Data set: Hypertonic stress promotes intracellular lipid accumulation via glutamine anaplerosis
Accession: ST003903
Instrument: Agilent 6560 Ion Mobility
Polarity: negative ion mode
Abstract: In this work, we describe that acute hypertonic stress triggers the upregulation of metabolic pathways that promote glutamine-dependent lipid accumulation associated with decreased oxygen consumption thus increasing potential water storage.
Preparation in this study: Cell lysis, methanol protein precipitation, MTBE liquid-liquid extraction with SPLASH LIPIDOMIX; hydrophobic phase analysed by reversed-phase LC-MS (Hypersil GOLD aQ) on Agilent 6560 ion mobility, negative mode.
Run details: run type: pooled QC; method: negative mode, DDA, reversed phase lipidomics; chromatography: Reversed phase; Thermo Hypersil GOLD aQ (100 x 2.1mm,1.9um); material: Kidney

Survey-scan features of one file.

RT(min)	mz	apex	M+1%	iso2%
12.72	612.5219	5.6e3	46	-
12.72	1549.0946	4.1e3	78	56
12.72	841.5216	3.5e3	81	-
12.73	1518.0803	9.4e3	92	53
12.73	1558.1167	7.3e3	-	-
12.73	1493.0699	5.0e3	60	-
12.73	594.5110	3.6e3	-	-
12.74	732.5166	6.7e3	53	-
12.74	1578.0994	4.0e3	92	-
12.76	897.5821	9.6e3	54	-
12.76	1544.0996	7.7e3	91	-
12.76	896.5652	7.3e3	-	-
12.76	899.5669	6.9e3	56	-
12.76	1612.1239	4.7e3	93	-
12.76	665.6073	3.9e3	50	-
12.77	1552.0929	4.5e3	-	-
12.77	473.2817	4.2e3	-	-
12.78	1570.1252	7.5e3	70	-
12.78	758.5257	5.3e3	51	-
12.78	665.5510	4.3e3	-	-
12.78	1628.1257	3.4e3	94	73
12.79	770.5355	9.1e3	56	-
12.79	1603.1018	3.7e3	80	-
12.80	867.6040	4.9e3	33	-
12.81	1518.1192	5.9e3	-	-
12.81	824.5512	5.3e3	-	-
12.81	367.3582	5.1e3	-	-
12.81	1539.1404	7.4e3	134	84
12.81	1526.1232	5.5e3	-	-
12.81	1455.0690	4.9e3	-	-
12.83	816.5164	5.4e3	-	-
12.85	1488.0824	6.0e3	102	-
12.85	795.5896	5.2e3	-	-
12.85	1487.1309	3.8e3	105	-
12.86	1527.1430	8.1e3	97	-
12.86	1427.0974	5.1e3	82	-
12.87	1485.0395	5.2e3	-	-
12.89	1511.0575	5.7e3	60	-
12.89	1642.1732	5.6e3	-	-
12.90	1462.1546	8.7e3	85	44
